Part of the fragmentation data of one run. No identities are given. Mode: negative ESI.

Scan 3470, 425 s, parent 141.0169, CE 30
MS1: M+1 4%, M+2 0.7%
Ion m/z,norm. int.
59.014,100
60.017,3

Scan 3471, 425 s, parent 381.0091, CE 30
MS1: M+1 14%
Ion m/z,norm. int.
217.003,100
61.988,40
59.014,19
283.264,15
174.992,12
218.006,7
284.267,6
297.153,3

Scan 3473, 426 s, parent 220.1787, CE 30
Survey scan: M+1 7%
Ion m/z,norm. int.
59.014,100
220.179,80
178.985,30
61.988,18
61.018,10
60.017,7
174.992,7
175.995,5
123.902,5
176.998,4
218.006,4
176.987,4
154.947,3
172.958,3
112.986,2

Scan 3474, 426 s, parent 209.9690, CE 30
Ion m/z,norm. int.
124.991,100
96.960,13
61.988,13
172.958,7
154.947,5
167.020,4
59.014,4
127.002,4
125.995,2

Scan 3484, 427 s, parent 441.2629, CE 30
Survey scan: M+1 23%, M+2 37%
Ion m/z,norm. int.
217.003,100
61.988,92
59.014,65
202.987,35
370.868,35
292.892,23
359.015,22
201.025,18
174.993,18
112.986,17
274.881,13
91.916,11
82.954,10
360.978,9
434.525,8
428.189,8
347.931,7
218.007,7
231.899,6
265.042,6

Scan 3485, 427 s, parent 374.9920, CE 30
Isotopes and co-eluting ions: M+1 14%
Ion m/z,norm. int.
217.003,100
59.014,37
174.992,23
61.988,18
314.873,7
218.006,7
274.880,7
292.891,5
374.990,3
226.987,3
275.880,2
82.954,2
332.883,2
372.867,2

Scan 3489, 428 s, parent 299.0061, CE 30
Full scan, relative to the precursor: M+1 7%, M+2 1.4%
Ion m/z,norm. int.
217.003,100
59.014,51
174.992,24
218.006,8
297.153,4
297.243,3

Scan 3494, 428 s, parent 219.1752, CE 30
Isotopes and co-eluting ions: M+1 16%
Ion m/z,norm. int.
219.175,100
59.014,72
174.992,26
217.003,16
175.996,9
60.017,9
178.985,5
61.988,3
61.018,2
176.998,1

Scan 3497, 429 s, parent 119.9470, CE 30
Ion m/z,norm. int.
61.988,100
59.014,11
93.035,6
119.947,2

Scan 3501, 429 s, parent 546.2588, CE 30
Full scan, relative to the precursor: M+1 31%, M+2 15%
Ion m/z,norm. int.
61.988,100
59.014,4
141.017,3
154.948,2

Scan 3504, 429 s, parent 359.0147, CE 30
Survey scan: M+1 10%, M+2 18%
Ion m/z,norm. int.
217.003,100
59.014,56
201.026,26
61.988,23
174.993,20
202.987,15
232.924,12
304.965,7
276.939,7
218.007,6
112.986,5
217.024,5
194.941,5
194.956,4
202.028,4
87.009,4
194.925,3
359.014,3
87.045,3
143.071,3
305.964,3
226.984,3

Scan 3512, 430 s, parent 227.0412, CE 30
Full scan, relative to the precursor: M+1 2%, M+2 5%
Ion m/z,norm. int.
59.014,100
167.020,4
60.017,3

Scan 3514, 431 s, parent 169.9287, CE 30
Ion m/z,norm. int.
61.988,100
82.954,71
84.951,70
125.097,8
169.928,3
167.931,3
127.113,2

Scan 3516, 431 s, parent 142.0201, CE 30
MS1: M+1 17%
Ion m/z,norm. int.
59.014,100
60.017,3

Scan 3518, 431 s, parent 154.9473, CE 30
Ion m/z,norm. int.
59.014,100
154.947,59
60.017,3
95.050,2
94.981,2

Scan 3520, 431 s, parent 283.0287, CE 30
Ion m/z,norm. int.
201.025,100
59.014,51
202.027,22
281.249,20
202.987,11
217.003,7
174.992,5
157.036,5
203.023,5
200.945,5
91.914,4

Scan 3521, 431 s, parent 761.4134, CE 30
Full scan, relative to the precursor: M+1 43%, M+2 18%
Ion m/z,norm. int.
61.988,100
91.917,3

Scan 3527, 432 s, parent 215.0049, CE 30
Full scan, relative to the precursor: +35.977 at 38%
Ion m/z,norm. int.
59.014,100
174.992,48
154.947,17
215.008,4
172.957,2
213.188,2

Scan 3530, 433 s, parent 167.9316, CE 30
Ion m/z,norm. int.
82.954,100
61.988,75
84.951,10
125.097,5
76.970,5
149.009,4
167.932,3
150.989,2
166.051,2

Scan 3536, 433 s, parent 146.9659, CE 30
Ion m/z,norm. int.
61.988,100

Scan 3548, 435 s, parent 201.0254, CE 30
Ion m/z,norm. int.
59.014,100
201.025,18
157.035,7
174.992,5
159.015,5
199.170,5
60.017,2

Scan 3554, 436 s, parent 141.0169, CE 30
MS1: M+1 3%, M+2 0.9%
Ion m/z,norm. int.
59.014,100
60.017,2

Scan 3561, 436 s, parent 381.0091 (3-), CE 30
Ion m/z,norm. int.
217.003,100
283.264,12
218.006,6
174.992,5
284.268,4
299.007,3
297.153,3

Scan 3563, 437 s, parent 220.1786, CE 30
Ion m/z,norm. int.
59.014,100
220.179,86
178.985,29
61.988,15
61.018,8
60.017,8
123.902,7
174.992,6
175.996,5
176.997,5
218.006,4
154.947,4
176.987,3
172.958,3
91.916,2

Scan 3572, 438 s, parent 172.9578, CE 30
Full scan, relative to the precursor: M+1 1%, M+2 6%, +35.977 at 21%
Ion m/z,norm. int.
154.947,100
172.958,15
155.947,11
171.139,3
76.970,3

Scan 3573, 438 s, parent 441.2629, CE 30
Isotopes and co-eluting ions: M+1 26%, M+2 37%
Ion m/z,norm. int.
217.003,100
61.988,65
59.014,60
370.869,43
202.987,27
292.892,20
201.026,19
274.881,14
174.992,13
112.986,13
359.015,12
91.917,10
360.975,9
82.954,8
218.007,8
276.938,5

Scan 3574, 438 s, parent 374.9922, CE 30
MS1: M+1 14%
Ion m/z,norm. int.
217.003,100
59.014,34
174.992,18
61.988,17
314.873,9
218.006,7
274.880,6
292.892,5
374.992,3
82.954,2
315.872,2

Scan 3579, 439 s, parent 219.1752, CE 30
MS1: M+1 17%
Ion m/z,norm. int.
219.175,100
59.014,74
174.992,30
217.003,16
60.017,10
175.996,8
178.985,5
61.988,4
132.982,2
61.018,2

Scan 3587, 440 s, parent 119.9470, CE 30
Ion m/z,norm. int.
61.988,100
59.014,13
93.035,8
119.947,3

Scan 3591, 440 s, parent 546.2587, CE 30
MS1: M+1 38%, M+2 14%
Ion m/z,norm. int.
61.988,100
59.014,3
141.017,3
154.948,2

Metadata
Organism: Homo sapiens
MS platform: Thermo Q Exactive Orbitrap
Clinical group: treatment-resistant depression
Treatment: ayahuasca
Material: blood serum
Run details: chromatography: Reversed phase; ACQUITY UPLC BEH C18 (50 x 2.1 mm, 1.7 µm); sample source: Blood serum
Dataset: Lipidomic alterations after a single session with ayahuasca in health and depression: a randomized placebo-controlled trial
